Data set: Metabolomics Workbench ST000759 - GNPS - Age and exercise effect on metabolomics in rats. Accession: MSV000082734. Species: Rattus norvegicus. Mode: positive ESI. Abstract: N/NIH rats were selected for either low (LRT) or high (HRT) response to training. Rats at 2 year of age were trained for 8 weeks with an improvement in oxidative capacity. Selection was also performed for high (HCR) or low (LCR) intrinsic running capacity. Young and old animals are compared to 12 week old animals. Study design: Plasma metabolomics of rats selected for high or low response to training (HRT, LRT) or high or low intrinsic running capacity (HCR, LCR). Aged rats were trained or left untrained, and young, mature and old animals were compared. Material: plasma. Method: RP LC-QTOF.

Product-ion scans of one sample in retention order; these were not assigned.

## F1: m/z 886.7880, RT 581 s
88.1128 (4)
573.4818 (3)
575.4990 (100)
577.5137 (4)
599.4991 (7)
601.5161 (12)
603.5424 (2)
613.4722 (5)
627.5392 (5)
869.7214 (19)

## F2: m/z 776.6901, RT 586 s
88.1131 (13)
133.0851 (1)
177.1150 (1)
184.0733 (2)
353.2062 (1)
591.3359 (1)
591.3582 (4)
716.4611 (4)
759.5664 (1)
776.6843 (100)

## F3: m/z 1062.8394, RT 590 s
88.1139 (3)
898.6833 (4)
901.7161 (4)
949.7148 (6)
975.7255 (5)
977.7057 (4)
977.7409 (6)
1002.6832 (3)
1009.6984 (5)
1062.8442 (100)

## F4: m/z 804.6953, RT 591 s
413.2657 (13)
414.2670 (13)
507.4413 (9)
531.4349 (8)
547.4698 (9)
549.4873 (7)
575.5024 (17)
745.4772 (5)
786.7682 (10)
804.6962 (100)

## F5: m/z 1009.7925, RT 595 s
59.0634 (2)
88.1142 (2)
623.4976 (1)
851.7062 (2)
924.7121 (16)
927.7113 (5)
927.7435 (1)
949.7194 (44)
951.7305 (25)
1009.7849 (100)

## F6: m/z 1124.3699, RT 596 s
88.1132 (13)
950.7431 (11)
1064.6357 (18)
1124.3680 (100)

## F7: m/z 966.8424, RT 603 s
88.1132 (20)
373.2122 (1)
688.4936 (1)
966.8408 (100)

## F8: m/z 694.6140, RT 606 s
457.3676 (2)
485.4034 (2)
579.5313 (100)
677.5818 (9)
694.6129 (40)

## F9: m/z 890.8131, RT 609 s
88.1135 (9)
264.2662 (2)
573.4866 (3)
575.4988 (7)
577.5140 (16)
579.5323 (6)
586.5852 (3)
599.4982 (4)
601.5150 (3)
890.8042 (100)

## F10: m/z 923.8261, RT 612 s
576.5034 (39)
578.5189 (52)
601.5161 (52)
602.5190 (87)
603.5316 (51)
604.5347 (87)
624.5032 (68)
626.5193 (45)
650.5193 (45)
906.7574 (100)

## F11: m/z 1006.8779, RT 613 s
88.1133 (1)
100.1119 (1)
102.1283 (16)
1006.8701 (100)

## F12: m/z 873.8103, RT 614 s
573.4872 (29)
574.4906 (51)
575.5017 (65)
576.5046 (98)
577.5178 (42)
578.5209 (72)
599.5021 (60)
600.5051 (100)
602.5204 (15)
856.7440 (81)

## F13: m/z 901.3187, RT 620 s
577.5141 (28)
578.5213 (61)
579.5246 (63)
601.5156 (100)
602.5209 (20)
603.5314 (46)
626.5193 (17)
627.5197 (29)
883.7639 (32)
901.3167 (15)

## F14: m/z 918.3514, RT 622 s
612.8826 (27)
613.8876 (100)
614.8959 (27)
915.4148 (2)
918.3457 (85)

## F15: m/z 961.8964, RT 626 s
102.1282 (9)
632.6454 (2)
633.6349 (6)
674.5234 (5)
737.6392 (6)
738.6443 (12)
856.8293 (2)
879.7369 (100)
926.7904 (7)
944.8104 (13)

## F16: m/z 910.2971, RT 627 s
605.8386 (13)
606.8441 (15)
607.8542 (15)
608.8569 (11)
609.8683 (11)
610.8728 (8)
611.8701 (5)
612.8842 (3)
613.8977 (2)
910.2990 (100)

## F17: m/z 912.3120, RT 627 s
591.5323 (10)
607.8495 (18)
608.8585 (20)
609.8622 (21)
610.8698 (13)
611.8770 (9)
612.8820 (6)
613.8881 (3)
625.5117 (3)
912.3118 (100)

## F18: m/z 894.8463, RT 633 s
88.1131 (18)
552.4919 (2)
577.5077 (1)
578.5183 (2)
807.5641 (1)
829.6411 (1)
829.6674 (2)
859.7095 (2)
877.7197 (1)
894.8375 (100)

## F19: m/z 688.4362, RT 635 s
133.0843 (17)
133.0945 (8)
177.1155 (16)
265.1602 (8)
367.3361 (11)
369.3497 (100)
397.2206 (10)
503.3069 (97)
653.4552 (18)
671.5230 (12)

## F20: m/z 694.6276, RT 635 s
260.2458 (3)
369.3512 (19)
370.3543 (68)
371.3566 (98)
372.3615 (86)
373.3618 (25)
579.5330 (100)
677.5048 (4)
677.6006 (3)
694.6278 (84)

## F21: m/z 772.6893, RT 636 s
83.0878 (2)
100.1126 (25)
161.1287 (1)
184.0729 (1)
343.1971 (19)
344.1973 (11)
369.3346 (1)
369.3510 (3)
370.3563 (5)
772.6884 (100)

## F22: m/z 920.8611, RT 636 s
88.1126 (13)
575.5062 (3)
578.5280 (1)
599.4948 (1)
603.5437 (1)
604.5431 (1)
855.7184 (1)
860.6160 (1)
860.7862 (1)
920.8538 (100)

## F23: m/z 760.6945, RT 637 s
88.0782 (3)
88.1139 (45)
184.0731 (100)
185.0740 (6)
369.3541 (7)
758.1847 (4)
760.6952 (63)

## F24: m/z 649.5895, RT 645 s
88.1144 (4)
313.2739 (2)
347.2943 (2)
361.3083 (9)
369.3508 (16)
373.3108 (3)
387.3286 (2)
429.3779 (2)
562.4003 (31)
649.5864 (100)

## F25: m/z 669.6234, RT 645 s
147.1165 (2)
148.1213 (2)
161.1317 (2)
162.1337 (3)
244.2121 (3)
369.3505 (24)
370.3547 (84)
371.3578 (100)
372.3613 (51)
669.6251 (73)

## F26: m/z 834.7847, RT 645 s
184.0719 (27)
535.5081 (12)
537.5208 (89)
561.5213 (77)
563.5364 (12)
575.4968 (17)
577.5196 (9)
774.5928 (7)
817.7665 (10)
834.7892 (100)

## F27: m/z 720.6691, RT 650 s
147.1169 (2)
161.1304 (2)
369.3495 (14)
370.3545 (27)
371.3567 (16)
397.3819 (39)
398.3857 (100)
399.3889 (71)
579.5317 (5)
703.6266 (6)

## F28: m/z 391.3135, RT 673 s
57.0727 (2)
71.0875 (3)
113.1331 (3)
149.0231 (100)
167.0335 (14)
261.1480 (3)
279.1587 (8)

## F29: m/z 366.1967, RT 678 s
88.1132 (56)
201.0448 (13)
223.1073 (3)
279.0934 (100)
366.1986 (25)

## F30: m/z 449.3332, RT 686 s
59.0628 (100)
88.1130 (4)
102.1275 (8)
345.0125 (2)
350.3430 (2)

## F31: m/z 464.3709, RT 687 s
74.0980 (72)
88.1133 (17)
102.1286 (5)
171.1362 (3)
343.0110 (4)
429.0928 (3)
431.0854 (3)
447.1087 (5)
447.3480 (4)
464.3708 (100)

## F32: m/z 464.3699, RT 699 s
74.0976 (62)
88.1131 (13)
102.1279 (5)
149.0211 (2)
171.1381 (3)
429.0892 (3)
429.2388 (2)
431.0869 (2)
447.1251 (4)
464.3719 (100)

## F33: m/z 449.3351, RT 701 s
59.0631 (50)
88.1133 (2)
102.1297 (4)
387.0936 (1)
449.3398 (100)

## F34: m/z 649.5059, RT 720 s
88.1131 (14)
562.4001 (100)

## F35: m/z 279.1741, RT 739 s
54.9881 (2)
88.1130 (12)
98.9762 (100)
149.0230 (47)
158.9962 (25)
159.0325 (84)
201.0459 (18)
205.0855 (4)
219.0539 (20)
219.0898 (23)

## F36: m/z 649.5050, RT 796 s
88.1131 (15)
562.4007 (100)

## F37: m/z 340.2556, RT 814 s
88.1132 (29)
102.1281 (78)
127.0865 (7)
219.9650 (6)
239.1457 (7)
253.1673 (14)
280.0413 (11)
298.1535 (5)
305.2482 (8)
340.2562 (100)

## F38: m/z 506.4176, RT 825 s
88.1131 (32)
102.1283 (8)
116.1438 (100)
506.4181 (66)

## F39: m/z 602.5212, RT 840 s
88.1129 (100)
133.0850 (4)
177.1118 (4)
212.1179 (18)
416.2559 (8)
417.2595 (16)
482.2242 (3)
525.2103 (5)
542.2859 (4)
585.4249 (5)

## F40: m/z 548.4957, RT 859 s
102.1287 (8)
107.0497 (17)
149.0592 (42)
163.1117 (6)
167.0700 (20)
419.3507 (88)
475.4128 (100)
489.2524 (8)
531.4744 (17)
548.5020 (100)

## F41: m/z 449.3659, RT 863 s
59.0630 (100)
102.1284 (4)

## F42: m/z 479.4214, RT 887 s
88.1133 (100)
89.1163 (23)

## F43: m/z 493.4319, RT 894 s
60.0833 (2)
102.1285 (100)
103.1314 (28)
476.2972 (2)

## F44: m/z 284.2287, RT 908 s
88.1130 (100)
114.9615 (6)
163.9676 (4)
165.0040 (5)
197.1329 (7)
199.1798 (11)
224.0389 (7)
225.1222 (5)
267.1375 (4)
284.2300 (51)

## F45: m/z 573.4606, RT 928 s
59.0631 (18)
88.1131 (2)
413.2682 (2)
415.2715 (3)
453.1846 (4)
513.1746 (3)
513.2123 (2)
538.4887 (4)
556.4229 (3)
573.4625 (100)

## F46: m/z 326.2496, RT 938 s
88.1135 (100)
89.1164 (6)
102.1297 (5)
107.9673 (7)
239.1506 (11)
265.9586 (12)
265.9853 (4)
309.1736 (3)
309.2262 (15)
326.2469 (91)

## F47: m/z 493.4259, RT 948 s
60.0830 (2)
102.1285 (100)
103.1315 (27)

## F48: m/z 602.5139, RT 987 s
88.1131 (100)
133.0862 (4)
212.1177 (20)
384.3239 (3)
415.2494 (4)
416.2552 (9)
417.2576 (18)
441.3817 (4)
525.2111 (6)
585.4338 (12)

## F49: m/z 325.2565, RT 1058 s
84.0821 (4)
88.1132 (100)
208.1680 (8)
223.1040 (5)
238.1553 (16)
242.1853 (12)
264.9921 (11)
265.1681 (3)
283.1707 (4)
308.2548 (4)

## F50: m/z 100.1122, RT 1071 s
53.0422 (3)
54.8939 (6)
55.0578 (100)
58.0685 (2)
83.0878 (81)
100.1143 (81)

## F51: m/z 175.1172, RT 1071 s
60.0575 (8)
70.0670 (50)
72.0809 (3)
88.1134 (5)
116.0716 (16)
130.0964 (12)
130.1042 (3)
133.9730 (3)
158.0905 (17)
175.1183 (100)

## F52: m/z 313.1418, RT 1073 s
88.1142 (5)
91.0550 (70)
102.1301 (5)
121.0328 (4)
149.0224 (100)
205.0833 (28)
239.0727 (6)
296.1548 (2)
296.2034 (4)
313.1449 (54)

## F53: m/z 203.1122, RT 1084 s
82.9991 (100)
101.0086 (73)
101.9529 (4)
102.0956 (2)
111.0044 (4)
143.0170 (9)
143.0546 (94)
161.0957 (5)
161.9680 (4)
203.1103 (37)

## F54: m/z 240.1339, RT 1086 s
84.0839 (4)
85.0412 (20)
127.0861 (52)
149.0275 (4)
180.9735 (3)
180.9849 (4)
195.1196 (5)
198.0865 (4)
198.1612 (3)
240.1344 (100)

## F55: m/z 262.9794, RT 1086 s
82.9992 (42)
101.0092 (52)
101.9498 (6)
104.9930 (14)
143.0196 (28)
143.0543 (100)
161.0648 (6)
203.0756 (32)
203.1121 (87)
262.9817 (24)

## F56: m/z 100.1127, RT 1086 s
53.0416 (5)
55.0573 (100)
83.0873 (83)
100.1131 (92)

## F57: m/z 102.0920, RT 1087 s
57.0721 (2)
58.0680 (4)
60.0473 (100)
60.0835 (68)
74.0976 (2)
102.0911 (40)

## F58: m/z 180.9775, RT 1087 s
61.0659 (49)
98.9753 (37)
102.9691 (11)
103.1098 (11)
105.0329 (20)
121.0792 (9)
121.1203 (56)
140.0047 (24)
163.0719 (7)
180.9793 (100)

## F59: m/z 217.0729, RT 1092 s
54.9887 (6)
88.1128 (6)
98.9761 (100)
114.9189 (10)
155.0688 (5)
156.9305 (7)
157.0167 (51)
158.0118 (7)
173.0821 (5)
174.9391 (5)

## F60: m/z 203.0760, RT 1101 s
82.9990 (100)
101.0089 (78)
102.1298 (2)
111.0046 (5)
125.0436 (2)
143.0194 (14)
143.0549 (96)
161.0657 (5)
186.1126 (2)
203.0751 (9)

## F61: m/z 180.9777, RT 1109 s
61.0671 (37)
98.9758 (56)
102.9701 (9)
103.1128 (7)
121.1222 (52)
123.0815 (7)
139.0577 (14)
139.0867 (8)
140.0031 (17)
180.9779 (100)

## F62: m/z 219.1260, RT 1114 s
54.9884 (6)
98.9761 (100)
158.9961 (12)
159.0325 (38)

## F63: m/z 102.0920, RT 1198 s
58.0676 (3)
60.0471 (100)
60.0836 (59)
102.0914 (54)
